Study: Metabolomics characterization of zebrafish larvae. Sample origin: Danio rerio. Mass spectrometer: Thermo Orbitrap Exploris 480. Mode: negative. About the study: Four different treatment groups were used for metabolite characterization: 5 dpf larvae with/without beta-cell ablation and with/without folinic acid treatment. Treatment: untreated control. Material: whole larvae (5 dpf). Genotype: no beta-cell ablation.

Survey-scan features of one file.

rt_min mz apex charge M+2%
9.32 75.009 2.0e5 - -
9.32 98.025 1.9e5 - -
9.32 103.015 1.7e5 - -
9.32 88.004 1.4e5 - -
9.32 492.873 1.2e5 - -
9.32 330.880 1.2e5 - -
9.32 95.025 1.1e5 - -
9.32 102.020 1.1e5 - -
9.32 158.970 9.1e4 - -
9.32 106.041 9.1e4 - -
9.32 114.980 8.2e4 - -
9.32 111.020 7.6e4 - -
9.32 212.957 6.3e4 - -
9.32 109.041 6.0e4 - -
9.33 294.903 8.0e4 - -
9.33 392.880 5.6e4 - -
9.36 124.002 3.3e5 - -
9.37 112.986 1.2e5 - -
9.38 96.970 4.6e5 - -
9.39 434.948 2.9e5 1 -
9.39 142.020 2.5e5 - -
9.39 420.932 1.7e5 - -
9.39 392.937 8.4e4 - -
9.39 406.917 7.6e4 - -
9.39 378.921 6.4e4 - -
9.39 490.915 5.6e4 - -
9.40 294.960 1.0e5 - -
9.40 308.940 8.4e4 - -
9.40 319.956 6.2e4 - -
9.41 109.986 3.7e5 - -
9.41 322.955 3.4e5 1 21
9.41 224.978 3.2e5 1 8
9.41 516.951 1.2e5 - -
9.41 502.936 9.3e4 - -
9.41 474.941 6.1e4 - -
9.43 418.974 6.0e5 - -
9.43 404.959 2.9e5 1 19
9.43 390.943 9.7e4 - -
9.44 376.963 1.1e5 - -
9.45 500.977 4.1e5 1 15
9.45 486.962 2.3e5 1 19
9.45 420.972 8.0e4 - -
9.45 458.967 7.1e4 - -
9.45 472.946 6.7e4 - -
9.45 380.935 6.0e4 - -
9.46 181.009 5.3e5 - -
9.46 263.013 4.2e5 - -
9.46 360.989 3.4e5 - -
9.46 582.980 3.0e5 1 18
9.46 442.992 2.4e5 - -
9.46 456.972 2.3e5 - -
9.46 278.987 2.3e5 - -
9.46 374.969 2.3e5 - -
9.46 265.075 2.0e5 - -
9.46 568.964 2.0e5 - -
9.46 303.982 1.8e5 - -
9.46 292.966 1.8e5 - -
9.46 221.031 1.7e5 - -
9.46 210.008 1.6e5 - -
9.46 538.975 1.6e5 - -
9.46 664.983 1.4e5 - -
9.46 385.985 1.3e5 - -
9.46 236.065 1.3e5 - -
9.46 428.977 1.3e5 - -
9.46 650.968 1.1e5 - -
9.46 508.964 1.0e5 - -
9.46 590.966 1.0e5 - -
9.46 346.974 1.0e5 - -
9.46 168.028 9.1e4 - -
9.46 598.954 8.7e4 - -
9.46 375.015 8.2e4 - -
9.46 419.977 7.8e4 - -
9.46 127.008 7.5e4 - -
9.46 799.000 7.4e4 - -
9.46 426.961 7.0e4 - -
9.46 359.999 6.6e4 - -
9.46 283.029 6.6e4 - -
9.46 524.938 6.3e4 - -
9.46 666.940 6.0e4 - -
9.46 606.940 6.0e4 - -
9.46 264.971 5.9e4 - -
9.46 160.893 5.5e4 - -
9.47 110.981 1.0e5 - -
9.47 672.970 8.1e4 - -
9.47 129.006 6.8e4 - -
9.47 126.995 6.8e4 - -
9.48 106.041 1.3e5 - -
9.48 84.009 1.2e5 - -
9.48 109.041 9.9e4 - -
9.48 576.952 6.5e4 - -
9.48 92.012 5.5e4 - -
9.49 649.009 4.7e5 1 -
9.49 552.990 4.4e5 1 14
9.49 619.019 3.6e5 1 -
9.49 440.998 3.6e5 - -
9.49 701.023 2.1e5 1 -
9.49 282.958 1.9e5 - -
9.49 523.001 1.8e5 1 51
9.49 292.002 9.4e4 - -
9.49 605.004 9.2e4 - -
